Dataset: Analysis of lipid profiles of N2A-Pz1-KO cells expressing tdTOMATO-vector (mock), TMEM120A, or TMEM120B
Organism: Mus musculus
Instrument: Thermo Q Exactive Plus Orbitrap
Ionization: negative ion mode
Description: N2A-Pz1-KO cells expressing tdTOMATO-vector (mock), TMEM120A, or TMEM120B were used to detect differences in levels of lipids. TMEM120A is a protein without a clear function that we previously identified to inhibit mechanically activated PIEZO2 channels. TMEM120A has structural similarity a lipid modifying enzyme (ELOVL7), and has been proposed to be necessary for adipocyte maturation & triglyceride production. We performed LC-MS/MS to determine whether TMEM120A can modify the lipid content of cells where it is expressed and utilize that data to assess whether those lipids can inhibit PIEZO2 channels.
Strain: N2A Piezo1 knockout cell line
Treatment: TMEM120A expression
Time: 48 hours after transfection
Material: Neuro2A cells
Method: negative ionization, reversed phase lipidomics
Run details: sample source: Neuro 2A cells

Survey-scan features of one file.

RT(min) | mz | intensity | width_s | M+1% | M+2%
6.08 | 206.0071 | 8.1e4 | 5 | - | -
6.19 | 203.0326 | 3.6e5 | 10 | - | -
6.23 | 213.1497 | 1.0e5 | 33 | - | -
6.38 | 253.1446 | 3.9e5 | 14 | 17 | -
6.38 | 203.0326 | 3.7e5 | 11 | - | -
6.38 | 236.9713 | 1.2e5 | 53 | - | -
6.39 | 209.1547 | 7.4e4 | 12 | - | -
6.44 | 206.0071 | 8.4e4 | 16 | - | -
6.44 | 573.2318 | 6.1e4 | 19 | 37 | -
6.51 | 461.1816 | 2.2e5 | 16 | 27 | -
6.51 | 444.9726 | 1.5e5 | 21 | - | -
6.57 | 203.0326 | 3.8e5 | 12 | - | -
6.57 | 227.0540 | 7.8e4 | 16 | - | -
6.59 | 250.9760 | 1.4e5 | 16 | - | -
6.59 | 285.1261 | 1.2e5 | 16 | - | -
6.61 | 220.9959 | 7.3e4 | 4 | - | -
6.61 | 431.1712 | 6.8e4 | 10 | - | -
6.61 | 421.1423 | 6.7e4 | 10 | 26 | 38
6.62 | 477.1766 | 5.1e4 | 12 | - | -
6.70 | 220.9959 | 6.6e4 | 15 | - | -
6.70 | 206.0070 | 7.7e4 | 9 | - | -
6.79 | 494.9693 | 2.6e5 | 37 | - | -
6.83 | 239.1289 | 1.4e5 | 15 | - | -
6.83 | 243.1601 | 6.0e4 | 24 | - | -
6.83 | 497.1671 | 4.8e4 | 46 | - | -
6.84 | 223.0283 | 1.3e5 | 3 | - | -
6.86 | 206.0071 | 8.6e4 | 6 | - | -
6.87 | 556.2894 | 2.9e5 | 18 | 29 | 6
6.88 | 241.0572 | 8.1e4 | 3 | - | -
6.93 | 223.0283 | 2.6e5 | 6 | - | -
6.93 | 241.0565 | 1.3e5 | 11 | 7 | -
6.94 | 220.9960 | 5.3e4 | 40 | - | -
6.97 | 309.1707 | 2.0e5 | 15 | 19 | -
6.97 | 454.2211 | 9.2e4 | 10 | - | -
6.98 | 240.0593 | 1.9e5 | 18 | - | -
7.00 | 544.9658 | 8.9e4 | 18 | - | -
7.02 | 270.2075 | 7.1e4 | 13 | 22 | -
7.03 | 243.1601 | 1.2e5 | 12 | 19 | -
7.03 | 462.1850 | 5.3e4 | 12 | - | -
7.04 | 227.0540 | 8.8e4 | 32 | - | -
7.04 | 206.0071 | 8.7e4 | 52 | - | -
7.06 | 223.0283 | 2.1e5 | 4 | - | -
7.06 | 267.1602 | 1.6e5 | 47 | - | -
7.06 | 251.1653 | 9.3e4 | 17 | - | -
7.07 | 241.0572 | 8.1e4 | 3 | - | -
7.08 | 212.1374 | 2.7e5 | 11 | - | -
7.10 | 315.2288 | 6.2e4 | 26 | 21 | -
7.18 | 245.1758 | 2.7e5 | 14 | - | -
7.18 | 285.1166 | 5.5e4 | 24 | - | -
7.21 | 218.0064 | 1.2e5 | 48 | - | -
7.21 | 227.0541 | 8.6e4 | 7 | 10 | -
7.21 | 287.1500 | 6.9e4 | 11 | 17 | -
7.23 | 223.1340 | 1.1e5 | 16 | 19 | -
7.27 | 242.0823 | 9.1e4 | 3 | - | -
7.27 | 343.1761 | 5.3e4 | 61 | - | -
7.29 | 227.1653 | 8.5e4 | 102 | - | -
7.29 | 283.1915 | 5.5e4 | 16 | - | -
7.31 | 327.1813 | 7.7e4 | 63 | - | -
7.31 | 594.9631 | 6.6e4 | 15 | 17 | -
7.35 | 349.2787 | 1.1e5 | 11 | - | -
7.38 | 293.1758 | 3.8e5 | 25 | - | -
7.40 | 227.0540 | 1.0e5 | 6 | - | -
7.40 | 359.2914 | 1.1e5 | 12 | 23 | -
7.40 | 218.0311 | 1.1e5 | 10 | - | -
7.40 | 294.1791 | 8.1e4 | 22 | - | -
7.43 | 422.3276 | 7.7e4 | 11 | 37 | -
7.43 | 263.1322 | 5.9e4 | 15 | - | -
7.44 | 243.1601 | 7.9e4 | 14 | - | -
7.54 | 294.1825 | 5.2e4 | 10 | - | -
7.57 | 293.1792 | 3.3e5 | 12 | - | -
7.57 | 644.9599 | 6.8e4 | 15 | - | -
7.60 | 265.1478 | 3.5e5 | 5 | - | -
7.62 | 241.1446 | 1.7e5 | 36 | - | -
7.64 | 313.1479 | 5.1e4 | 17 | - | -
7.65 | 402.3053 | 5.6e4 | 11 | - | -
7.66 | 211.1340 | 1.3e5 | 5 | - | -
7.66 | 213.1497 | 9.8e4 | 51 | - | -
7.69 | 213.1496 | 1.2e5 | 13 | - | -
7.69 | 489.2128 | 6.9e4 | 23 | - | -
7.70 | 401.3020 | 2.1e5 | 12 | - | -
7.72 | 211.1339 | 1.2e5 | 18 | - | -
7.72 | 448.1741 | 9.9e4 | 10 | - | -
7.72 | 239.1290 | 9.8e4 | 16 | - | -
7.72 | 421.1551 | 1.3e5 | 10 | - | -
7.72 | 307.1584 | 5.4e4 | 13 | - | -
7.73 | 243.1601 | 1.0e5 | 18 | - | -
7.75 | 232.9753 | 1.9e5 | 41 | - | -
7.76 | 467.2437 | 2.6e5 | 22 | 33 | -
7.76 | 218.0316 | 1.7e5 | 3 | - | -
7.76 | 277.1477 | 5.0e4 | 16 | - | -
7.77 | 431.1839 | 6.3e4 | 13 | - | -
7.78 | 371.1721 | 7.9e4 | 13 | - | -
7.79 | 362.2910 | 1.6e5 | 16 | - | -
7.79 | 249.1495 | 1.4e5 | 20 | - | -
7.79 | 267.1547 | 1.2e5 | 12 | - | -
7.79 | 222.0771 | 6.4e4 | 32 | - | -
7.79 | 227.0540 | 1.4e5 | 25 | - | -
7.79 | 498.2833 | 1.4e5 | 10 | 24 | -
7.79 | 511.1566 | 1.2e5 | 13 | - | -
7.79 | 409.1664 | 9.5e4 | 12 | - | -
7.79 | 243.0855 | 8.2e4 | 30 | - | -
7.79 | 593.1597 | 6.5e4 | 13 | - | -
7.80 | 241.1445 | 1.1e5 | 13 | - | -
7.81 | 306.0263 | 5.9e4 | 80 | - | -
7.82 | 350.1252 | 2.7e5 | 14 | 18 | -
7.82 | 271.1913 | 1.1e5 | 13 | 21 | -
7.82 | 553.2842 | 7.1e4 | 7 | - | -
7.82 | 405.1425 | 5.6e4 | 9 | - | -
7.83 | 429.1538 | 2.0e5 | 14 | - | -
7.83 | 234.9757 | 1.8e5 | 41 | - | -
7.83 | 373.0103 | 1.4e5 | 125 | 15 | -
7.83 | 694.9576 | 8.5e4 | 11 | - | -
7.83 | 323.1063 | 7.3e4 | 13 | - | -
7.83 | 309.1528 | 7.0e4 | 13 | - | -
7.83 | 663.2910 | 5.6e4 | 16 | - | -
7.84 | 357.1739 | 1.0e5 | 8 | 21 | -
7.85 | 241.1809 | 1.2e5 | 59 | 23 | -
7.85 | 204.9424 | 1.1e5 | 88 | - | -
7.85 | 674.1844 | 7.4e4 | 12 | - | -
7.85 | 333.1351 | 6.2e4 | 15 | - | -
7.85 | 203.0328 | 3.9e5 | 3 | - | -
7.85 | 239.0596 | 8.0e4 | 17 | - | -
7.86 | 370.1757 | 5.2e4 | 5 | - | -
7.87 | 695.0297 | 7.9e4 | 14 | - | -
7.87 | 537.0162 | 5.2e4 | 55 | - | -
7.88 | 201.0254 | 2.3e5 | 10 | - | -
7.88 | 697.0266 | 7.7e4 | 7 | - | -
7.88 | 201.1496 | 7.2e4 | 34 | - | -
7.89 | 461.1588 | 5.1e4 | 7 | - | -
7.90 | 311.2226 | 3.5e5 | 12 | 20 | -
7.90 | 208.0978 | 7.5e4 | 22 | - | -
7.91 | 531.0443 | 4.9e4 | 20 | - | -
7.91 | 471.2621 | 4.9e4 | 5 | - | -
7.91 | 233.1545 | 1.8e5 | 2 | - | -
7.91 | 379.1558 | 1.2e5 | 16 | - | -
7.91 | 315.0751 | 7.0e4 | 14 | - | -
7.91 | 354.2647 | 5.4e4 | 22 | - | -
7.91 | 693.0327 | 5.2e4 | 10 | - | -
7.92 | 309.1740 | 7.1e4 | 7 | - | -
7.93 | 496.3832 | 5.3e4 | 9 | - | -
7.93 | 238.0720 | 4.9e4 | 9 | - | -
7.95 | 469.0290 | 2.0e5 | 123 | - | -
7.95 | 275.1685 | 1.8e5 | 10 | - | -
7.95 | 338.1317 | 7.2e4 | 6 | - | -
7.96 | 495.3798 | 1.5e5 | 10 | - | -
7.96 | 229.1808 | 1.2e5 | 13 | - | -
7.96 | 217.0347 | 1.1e5 | 27 | - | -
7.96 | 543.2568 | 7.1e4 | 9 | - | -
7.97 | 283.1551 | 7.2e4 | 90 | - | -
7.98 | 313.2382 | 9.7e4 | 19 | - | -
7.98 | 206.0069 | 9.0e4 | 35 | - | -
7.98 | 387.1844 | 8.0e4 | 13 | 30 | -
7.98 | 323.1895 | 2.2e5 | 15 | - | -
7.98 | 493.8659 | 1.5e5 | 22 | - | -
7.98 | 431.2105 | 6.9e4 | 12 | - | -
7.99 | 314.0778 | 9.0e4 | 11 | - | -
7.99 | 476.8759 | 6.3e4 | 19 | - | -
8.00 | 322.8985 | 5.4e4 | 23 | - | -
8.02 | 316.9073 | 3.7e5 | 25 | - | -
8.02 | 434.8646 | 2.0e5 | 22 | 12 | -
8.02 | 234.1579 | 1.6e5 | 5 | - | -
8.02 | 466.8471 | 8.9e4 | 21 | - | -
8.03 | 429.8768 | 2.4e5 | 22 | - | -
8.03 | 367.2117 | 6.7e4 | 10 | - | -
8.04 | 493.8917 | 7.3e4 | 21 | - | -
8.05 | 355.2124 | 6.9e4 | 13 | - | -
8.06 | 383.1759 | 1.7e5 | 13 | 22 | -
8.06 | 489.8719 | 1.1e5 | 19 | - | -
8.07 | 489.8977 | 2.1e5 | 22 | - | -
8.07 | 226.0576 | 7.0e4 | 26 | - | -
8.07 | 462.8530 | 5.2e4 | 16 | - | -
8.08 | 491.8689 | 2.0e5 | 22 | - | -
8.08 | 215.1651 | 1.4e5 | 20 | - | -
8.08 | 427.8798 | 1.4e5 | 22 | - | -
8.08 | 495.8630 | 7.2e4 | 18 | - | -
8.08 | 201.1132 | 6.0e4 | 11 | - | -
8.08 | 321.1739 | 5.3e4 | 9 | - | -
8.09 | 494.8855 | 1.4e5 | 21 | - | -
8.09 | 385.1729 | 1.2e5 | 11 | - | -
8.09 | 273.2070 | 1.1e5 | 12 | 17 | -
8.09 | 433.8709 | 9.4e4 | 19 | - | -
8.09 | 239.1263 | 9.2e4 | 23 | - | -
8.09 | 283.0797 | 4.8e4 | 15 | - | -
8.10 | 491.8947 | 1.8e5 | 23 | - | -
8.10 | 239.1652 | 1.0e5 | 26 | - | -
8.10 | 464.8501 | 9.9e4 | 20 | - | -
8.10 | 320.9015 | 2.4e5 | 21 | - | -
8.10 | 282.9278 | 1.2e5 | 20 | - | -
8.10 | 450.3586 | 9.7e4 | 11 | - | -
8.10 | 474.8789 | 7.7e4 | 22 | - | -
8.11 | 617.2732 | 1.6e5 | 10 | 34 | -
8.11 | 280.9307 | 1.1e5 | 23 | - | -
8.11 | 347.1992 | 8.9e4 | 10 | - | -
8.11 | 455.0134 | 8.9e4 | 114 | - | -
8.11 | 524.2988 | 8.6e4 | 18 | 37 | -
8.11 | 371.2436 | 6.4e4 | 10 | - | -
8.12 | 455.2412 | 1.5e5 | 9 | - | -
8.12 | 357.1712 | 1.1e5 | 8 | - | -
8.12 | 411.2420 | 9.1e4 | 12 | 26 | -
8.12 | 744.9540 | 7.0e4 | 12 | - | -
8.13 | 229.1808 | 1.8e5 | 7 | - | -
8.13 | 487.9008 | 1.2e5 | 21 | - | -
8.13 | 468.8441 | 5.8e4 | 18 | - | -
8.13 | 455.2681 | 4.9e4 | 13 | - | -
8.14 | 323.1684 | 8.5e4 | 15 | - | -
8.16 | 255.1601 | 2.1e5 | 31 | - | -
8.16 | 285.2069 | 1.3e5 | 16 | 20 | -
8.16 | 361.1663 | 8.9e4 | 13 | - | -
8.16 | 433.1402 | 6.7e4 | 12 | - | -
8.16 | 542.2518 | 5.8e4 | 6 | - | -
8.16 | 550.9096 | 4.7e4 | 20 | - | -
8.17 | 449.0416 | 8.0e4 | 104 | - | -
8.17 | 387.3226 | 6.7e4 | 12 | - | -
8.17 | 277.1443 | 6.2e4 | 14 | - | -
8.17 | 227.2016 | 9.4e4 | 16 | - | -
8.18 | 203.0328 | 3.7e5 | 2 | - | -
8.18 | 234.1579 | 3.2e5 | 19 | - | -
8.18 | 398.2296 | 7.4e4 | 10 | - | -
8.19 | 529.3045 | 6.5e4 | 10 | - | -
8.20 | 313.1752 | 8.5e4 | 6 | - | -
8.20 | 593.2727 | 7.4e4 | 12 | 33 | -
8.20 | 319.1930 | 5.4e4 | 11 | - | -
8.21 | 485.2787 | 1.0e5 | 9 | 27 | -
8.22 | 397.2262 | 3.0e5 | 11 | - | -
8.22 | 339.1784 | 1.2e5 | 10 | - | -
8.22 | 417.1928 | 5.3e4 | 11 | - | -
8.23 | 346.2596 | 2.1e5 | 11 | 20 | -
8.23 | 227.0539 | 1.6e5 | 19 | - | -
8.23 | 598.2368 | 5.9e4 | 12 | - | -
8.23 | 393.1714 | 3.4e5 | 16 | 26 | -
8.23 | 239.0673 | 2.4e5 | 28 | - | -
8.23 | 201.0254 | 2.0e5 | 17 | - | -
8.23 | 551.0317 | 8.6e4 | 116 | - | -
8.23 | 396.1459 | 6.8e4 | 14 | - | -
8.23 | 220.9905 | 5.9e4 | 46 | - | -
8.24 | 441.2524 | 1.7e5 | 11 | - | -
8.24 | 363.2000 | 6.5e4 | 9 | - | -
8.24 | 312.1680 | 5.5e4 | 8 | - | -
8.25 | 321.2103 | 2.5e5 | 11 | - | -
8.25 | 475.1744 | 1.1e5 | 14 | 31 | -
8.25 | 247.1702 | 1.1e5 | 12 | 25 | -
8.25 | 557.1777 | 7.2e4 | 14 | - | -
8.25 | 518.2518 | 5.7e4 | 18 | - | -
8.26 | 293.2120 | 3.0e5 | 14 | 21 | -
8.26 | 255.1965 | 1.2e5 | 70 | - | -
8.26 | 794.9521 | 5.0e4 | 11 | - | -
8.27 | 516.2338 | 1.3e5 | 16 | 25 | -
8.28 | 226.0575 | 8.5e4 | 12 | - | -
8.29 | 322.2135 | 5.6e4 | 10 | - | -
8.30 | 314.1676 | 6.9e4 | 10 | - | -
8.30 | 481.2568 | 3.1e5 | 12 | 22 | 13
8.30 | 359.1836 | 1.0e5 | 12 | - | -
8.31 | 313.1750 | 8.9e4 | 6 | - | -
8.31 | 235.0223 | 4.8e4 | 13 | - | -
8.33 | 557.2729 | 1.3e5 | 12 | 33 | -
8.34 | 388.1551 | 1.9e5 | 12 | 26 | -
8.34 | 476.2778 | 5.8e4 | 10 | - | -
8.35 | 324.1926 | 6.1e4 | 3 | - | -
8.36 | 313.1806 | 7.4e4 | 13 | - | -
8.36 | 321.2197 | 5.2e4 | 14 | - | -
8.37 | 315.2537 | 1.1e5 | 16 | - | -
8.40 | 203.0325 | 3.8e5 | 13 | - | -
8.41 | 388.0292 | 5.1e4 | 43 | - | -
8.42 | 241.1808 | 1.0e5 | 17 | 21 | -
8.42 | 360.2752 | 2.3e5 | 17 | 27 | -
8.42 | 783.2969 | 9.8e4 | 12 | - | -
8.43 | 218.0318 | 1.5e5 | 3 | - | -
8.43 | 283.1913 | 6.3e4 | 44 | - | -
8.44 | 303.1997 | 7.7e4 | 7 | - | -
8.44 | 865.3011 | 6.0e4 | 6 | 41 | -
8.44 | 455.2200 | 6.0e4 | 10 | 45 | -
8.45 | 267.1600 | 9.6e4 | 22 | - | -
8.45 | 470.2604 | 5.7e4 | 3 | - | -
8.45 | 253.1418 | 5.1e4 | 26 | - | -
8.46 | 701.2928 | 3.1e5 | 11 | 40 | 12
8.46 | 643.2883 | 2.2e5 | 11 | 33 | -
8.46 | 319.2275 | 8.3e4 | 10 | - | -
8.47 | 241.1444 | 1.4e5 | 11 | - | -
8.48 | 429.3331 | 1.5e5 | 11 | 30 | -
8.48 | 566.2496 | 5.0e4 | 15 | - | -
8.49 | 408.2234 | 1.5e5 | 15 | - | -
8.49 | 590.2494 | 1.1e5 | 10 | 29 | -
8.49 | 337.1840 | 5.4e4 | 20 | - | -
8.49 | 677.2930 | 5.0e4 | 9 | - | -
8.49 | 469.2568 | 3.1e5 | 11 | - | -
8.50 | 287.2226 | 7.5e4 | 16 | - | -
8.51 | 482.2528 | 6.2e4 | 16 | - | -
8.51 | 239.1288 | 5.3e4 | 8 | - | -
8.52 | 375.1820 | 8.1e4 | 11 | - | -
8.52 | 583.2881 | 6.9e4 | 13 | - | -
8.53 | 788.9767 | 8.2e4 | 11 | - | -
8.53 | 291.1600 | 5.2e4 | 17 | - | -
8.54 | 543.3200 | 6.7e4 | 11 | 52 | -
8.54 | 489.2230 | 4.9e4 | 14 | - | -
8.54 | 462.2046 | 4.7e4 | 12 | - | -
8.55 | 411.2418 | 3.2e5 | 12 | 27 | -
8.55 | 499.2941 | 1.2e5 | 11 | - | -
8.55 | 271.1913 | 1.2e5 | 22 | - | -
8.55 | 550.3142 | 1.0e5 | 15 | 44 | -
8.55 | 772.3262 | 7.5e4 | 11 | 55 | -
8.55 | 339.1393 | 5.5e4 | 13 | - | -
8.55 | 227.0539 | 2.2e5 | 9 | - | -
8.55 | 508.2675 | 9.8e4 | 11 | - | -
8.55 | 410.1616 | 7.4e4 | 11 | - | -
8.55 | 607.2881 | 7.1e4 | 14 | - | -
8.56 | 512.2989 | 1.7e5 | 11 | 32 | -
8.56 | 448.2466 | 1.3e5 | 19 | 26 | -
8.56 | 431.2085 | 7.3e4 | 17 | - | -
8.56 | 691.3254 | 5.8e4 | 11 | - | -
8.56 | 456.2713 | 5.7e4 | 10 | - | -
8.57 | 407.1870 | 3.6e5 | 16 | 27 | 7
8.57 | 555.2725 | 1.9e5 | 11 | 30 | -
8.57 | 489.1899 | 1.1e5 | 14 | - | -
8.57 | 531.2722 | 6.6e4 | 6 | 30 | -
8.57 | 792.4872 | 6.4e4 | 8 | 55 | -
8.57 | 502.2700 | 5.0e4 | 10 | - | -
8.58 | 229.1807 | 2.6e5 | 10 | 16 | -
8.58 | 452.2779 | 1.4e5 | 10 | 25 | -
8.58 | 529.3227 | 5.8e4 | 5 | - | -
8.59 | 690.3221 | 1.8e5 | 10 | - | -
8.59 | 507.2723 | 1.3e5 | 14 | - | -
8.59 | 588.3302 | 6.7e4 | 7 | - | -
8.60 | 455.2680 | 1.9e5 | 13 | - | -
8.60 | 571.1932 | 6.5e4 | 8 | - | -
8.60 | 351.2150 | 5.2e4 | 18 | - | -
8.61 | 328.1831 | 9.0e4 | 12 | - | -
8.62 | 533.9995 | 1.4e5 | 12 | - | -
8.62 | 343.1700 | 6.1e4 | 9 | - | -
8.62 | 818.5024 | 5.0e4 | 8 | - | -
8.63 | 645.3040 | 2.9e5 | 14 | - | -
8.63 | 267.1964 | 6.5e4 | 25 | - | -
8.64 | 206.0069 | 8.1e4 | 27 | - | -
8.65 | 395.2201 | 1.2e5 | 13 | - | -
8.65 | 425.2499 | 1.1e5 | 9 | - | -
8.65 | 1019.6340 | 5.6e4 | 12 | - | -
8.66 | 646.3073 | 9.6e4 | 14 | - | -
8.66 | 346.2596 | 7.8e4 | 11 | - | -
8.66 | 383.2416 | 5.3e4 | 9 | - | -
8.67 | 203.0325 | 3.7e5 | 4 | - | -
8.67 | 241.1808 | 1.3e5 | 14 | - | -
8.68 | 201.0254 | 1.8e5 | 51 | - | -
8.68 | 303.1997 | 1.3e5 | 12 | - | -
8.68 | 339.2344 | 1.3e5 | 16 | 21 | -
8.69 | 600.3299 | 1.9e5 | 12 | 35 | -
8.70 | 377.2306 | 1.3e5 | 17 | 27 | -
8.70 | 628.3464 | 9.7e4 | 18 | - | -
8.70 | 294.2153 | 9.5e4 | 18 | - | -
8.70 | 592.2650 | 7.6e4 | 12 | - | -
8.72 | 526.2781 | 2.7e5 | 12 | - | -
8.72 | 227.0539 | 2.1e5 | 5 | - | -
8.73 | 482.2389 | 6.3e4 | 12 | - | -
8.74 | 305.0484 | 6.5e4 | 5 | - | -
8.75 | 433.2357 | 4.0e5 | 15 | 26 | -
8.75 | 481.2356 | 1.9e5 | 12 | - | -
8.75 | 520.3850 | 1.9e5 | 11 | 38 | -
8.75 | 576.3302 | 1.5e5 | 11 | 36 | -
8.75 | 241.1444 | 1.2e5 | 15 | - | -
8.75 | 518.2494 | 6.9e4 | 14 | - | -
8.76 | 620.3180 | 6.2e4 | 7 | - | -
8.77 | 490.3746 | 7.3e4 | 8 | - | -
8.77 | 735.3050 | 4.8e4 | 8 | - | -
8.78 | 204.9423 | 1.4e5 | 77 | - | -
8.78 | 991.5821 | 5.7e4 | 5 | 73 | -
8.78 | 321.2104 | 5.0e4 | 25 | - | -
8.79 | 220.0267 | 1.8e5 | 42 | - | -
8.79 | 798.3414 | 1.1e5 | 12 | 42 | -
8.79 | 208.9908 | 6.5e4 | 40 | - | -
8.79 | 555.3045 | 6.3e4 | 4 | - | -
8.79 | 479.2969 | 5.3e4 | 17 | - | -
8.79 | 237.0408 | 4.7e4 | 27 | - | -
8.80 | 285.2069 | 3.2e5 | 12 | 17 | -
8.80 | 209.9901 | 6.3e4 | 7 | - | -
8.81 | 538.3143 | 3.4e5 | 13 | - | -
8.81 | 716.3373 | 2.7e5 | 15 | - | -
8.81 | 580.2652 | 2.3e5 | 11 | 28 | -
8.81 | 338.2085 | 1.7e5 | 9 | - | -
8.81 | 609.3043 | 1.5e5 | 13 | 35 | -
8.81 | 1046.6525 | 6.8e4 | 10 | - | -
8.81 | 528.2855 | 1.1e5 | 15 | 41 | -
8.81 | 565.2755 | 9.3e4 | 6 | - | -
8.81 | 636.3394 | 6.4e4 | 19 | - | -
8.82 | 662.2679 | 6.9e4 | 6 | - | -
8.82 | 527.2814 | 6.8e4 | 14 | - | -
8.82 | 233.0295 | 6.0e4 | 2 | - | -
8.82 | 539.2385 | 4.7e4 | 12 | - | -
8.82 | 297.0045 | 4.7e4 | 3 | - | -
8.83 | 604.3481 | 1.5e5 | 15 | 36 | -
8.83 | 703.3086 | 9.9e4 | 19 | - | -
8.83 | 717.3408 | 9.0e4 | 14 | - | -
8.83 | 453.2854 | 6.0e4 | 11 | - | -
8.84 | 484.2758 | 2.7e5 | 11 | 17 | -
8.84 | 1127.6525 | 5.8e4 | 6 | - | -
8.84 | 462.2622 | 5.1e4 | 17 | - | -
8.84 | 263.1650 | 5.1e4 | 15 | - | -
8.85 | 601.3617 | 7.5e4 | 11 | - | -
8.85 | 421.2357 | 7.1e4 | 12 | - | -
8.85 | 476.2684 | 5.0e4 | 12 | - | -
8.85 | 385.2025 | 4.9e4 | 12 | - | -
8.86 | 293.2120 | 3.9e5 | 21 | - | -
8.86 | 221.1545 | 2.5e5 | 11 | 18 | -
